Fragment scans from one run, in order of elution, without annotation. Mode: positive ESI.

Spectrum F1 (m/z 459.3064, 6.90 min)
m/z  intensité
186.150  0.12
254.137  0.19
315.128  0.09
368.204  1.00

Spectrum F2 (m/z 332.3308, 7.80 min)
m/z  intensité
240.271  1.00

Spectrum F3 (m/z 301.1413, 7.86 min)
m/z  intensité
301.142  1.00

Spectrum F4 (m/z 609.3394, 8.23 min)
m/z  intensité
177.128  0.01
609.340  1.00

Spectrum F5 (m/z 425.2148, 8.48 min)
m/z  intensité
365.194  0.74
425.215  1.00

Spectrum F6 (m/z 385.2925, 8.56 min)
m/z  intensité
385.293  1.00

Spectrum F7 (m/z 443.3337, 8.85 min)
m/z  intensité
399.307  0.19
443.335  1.00

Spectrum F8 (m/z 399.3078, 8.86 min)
m/z  intensité
399.307  1.00

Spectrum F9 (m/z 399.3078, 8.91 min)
m/z  intensité
399.309  1.00

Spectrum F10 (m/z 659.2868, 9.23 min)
m/z  intensité
608.396  0.06
637.306  0.10
659.287  1.00

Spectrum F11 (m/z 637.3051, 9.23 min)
m/z  intensité
393.088  0.13
469.117  0.16
525.180  0.67
581.242  1.00

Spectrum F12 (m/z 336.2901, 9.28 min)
m/z  intensité
252.876  1.00

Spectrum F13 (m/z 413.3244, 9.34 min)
m/z  intensité
413.324  1.00

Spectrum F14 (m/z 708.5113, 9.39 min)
m/z  intensité
226.952  0.02
353.266  0.43
413.267  0.12
551.329  0.47
607.392  0.26
613.563  0.05
659.570  0.04
663.455  0.12
685.437  1.00

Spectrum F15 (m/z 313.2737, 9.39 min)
m/z  intensité
295.194  1.00

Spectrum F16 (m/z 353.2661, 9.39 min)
m/z  intensité
295.194  1.00

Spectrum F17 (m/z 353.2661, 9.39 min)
m/z  intensité
226.952  0.06
295.194  0.04
313.274  0.03
325.212  0.03
337.237  0.04
353.266  1.00

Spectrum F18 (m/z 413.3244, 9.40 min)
m/z  intensité
295.194  1.00
310.926  0.16
324.327  0.10

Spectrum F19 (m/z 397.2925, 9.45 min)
m/z  intensité
283.264  0.51
369.298  0.34
397.293  1.00

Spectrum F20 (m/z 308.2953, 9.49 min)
m/z  intensité
158.965  1.00

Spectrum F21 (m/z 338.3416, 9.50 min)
m/z  intensité
158.965  1.00

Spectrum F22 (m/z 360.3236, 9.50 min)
m/z  intensité
158.965  1.00

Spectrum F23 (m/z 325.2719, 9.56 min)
m/z  intensité
312.327  1.00

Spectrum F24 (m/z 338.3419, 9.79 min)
m/z  intensité
200.954  1.00
282.891  0.12
320.864  0.50
323.160  0.16

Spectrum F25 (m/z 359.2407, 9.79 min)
m/z  intensité
359.241  1.00

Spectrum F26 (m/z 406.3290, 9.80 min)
m/z  intensité
265.065  1.00
323.160  0.31
375.366  0.21

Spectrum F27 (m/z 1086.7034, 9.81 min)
m/z  intensité
699.465  0.02
965.654  0.02
1047.711  0.02
1064.723  0.48
1086.705  1.00

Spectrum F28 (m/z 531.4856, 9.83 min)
m/z  intensité
254.249  0.63
268.286  0.03
281.297  0.23
360.326  0.04
373.225  0.03
407.333  0.12
429.295  0.39
443.312  0.12
472.348  0.03
475.283  0.04
477.319  0.02
485.357  0.07
491.339  0.03
498.901  0.03
503.293  0.03
525.189  0.03
531.486  1.00

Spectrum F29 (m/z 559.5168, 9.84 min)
m/z  intensité
268.286  0.03
271.275  0.04
283.263  0.37
360.326  0.04
407.333  0.12
429.295  0.39
475.283  0.04
477.319  0.02
485.357  0.07
487.330  0.04
491.339  0.03
495.575  0.04
496.574  0.03
503.293  0.03
513.385  0.04
525.189  0.03
531.322  0.09
531.486  1.00
545.501  0.05
555.440  0.04
556.873  0.04

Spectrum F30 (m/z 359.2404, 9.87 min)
m/z  intensité
331.211  0.54
359.243  1.00

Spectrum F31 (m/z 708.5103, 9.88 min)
m/z  intensité
313.274  0.05
341.019  0.05
355.075  0.05
411.187  0.12
437.187  0.39
533.331  0.05
537.534  0.07
551.330  1.00
555.300  0.03
573.161  0.06
579.438  0.10
591.370  0.04
607.390  0.77
613.564  0.69
621.422  0.05
632.537  0.07
637.392  0.03
641.151  0.08
648.422  0.20
659.378  0.03
687.447  0.12
705.519  0.09

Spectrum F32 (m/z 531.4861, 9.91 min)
m/z  intensité
254.249  0.18
283.263  0.13
336.930  0.01
381.152  0.01
387.249  0.12
401.266  0.03
411.187  0.04
439.203  0.03
457.329  0.03
483.364  0.01
508.550  0.01
531.486  1.00

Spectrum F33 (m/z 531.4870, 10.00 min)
m/z  intensité
253.264  0.65
283.283  1.00
343.222  0.22
383.141  0.39
438.193  0.16
498.900  0.20
517.457  0.17

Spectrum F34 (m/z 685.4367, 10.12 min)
m/z  intensité
413.268  0.02
495.267  0.82
523.473  0.02
533.331  0.02
551.329  0.26
591.373  0.02
607.332  0.02
608.395  0.13
659.286  0.03
659.570  0.13
685.441  1.00

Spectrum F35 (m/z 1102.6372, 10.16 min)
m/z  intensité
679.422  0.01
1004.666  0.01
1052.717  0.01
1058.560  0.04
1058.670  0.45
1063.687  0.01
1084.613  0.03
1090.614  0.01
1097.625  0.01
1102.637  1.00

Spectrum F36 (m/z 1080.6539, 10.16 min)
m/z  intensité
455.288  0.02
667.438  0.03
685.444  0.23
709.511  0.02
905.596  0.02
937.624  0.03
1018.680  0.09
1036.691  0.47
1044.657  0.07
1058.673  1.00
1072.689  0.03
1080.654  0.21

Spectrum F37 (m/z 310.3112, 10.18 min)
m/z  intensité
200.953  1.00
256.265  0.26

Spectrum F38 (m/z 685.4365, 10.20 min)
m/z  intensité
308.301  0.01
441.329  0.01
545.355  0.01
552.333  0.12
609.400  0.02
613.566  0.05
614.568  0.02
659.568  0.03
664.459  0.02
683.444  0.01
685.442  1.00

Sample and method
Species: Bacillus
MS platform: Waters Vion IMS QTof
Strain: Bacillus phylogenetic group B2
Extract: ethyl acetate
Material: fermentation broth supernatant
Run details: chromatography: Reversed phase; ACQUITY UPLC BEH C18 (50 x 2.1mm,1.7um)
Project: Metabolomics and Molecular Networking-Guided Screening of Bacillus-Derived Bioactive Compounds Against a Highly Lethal Vibrio Species
Accession: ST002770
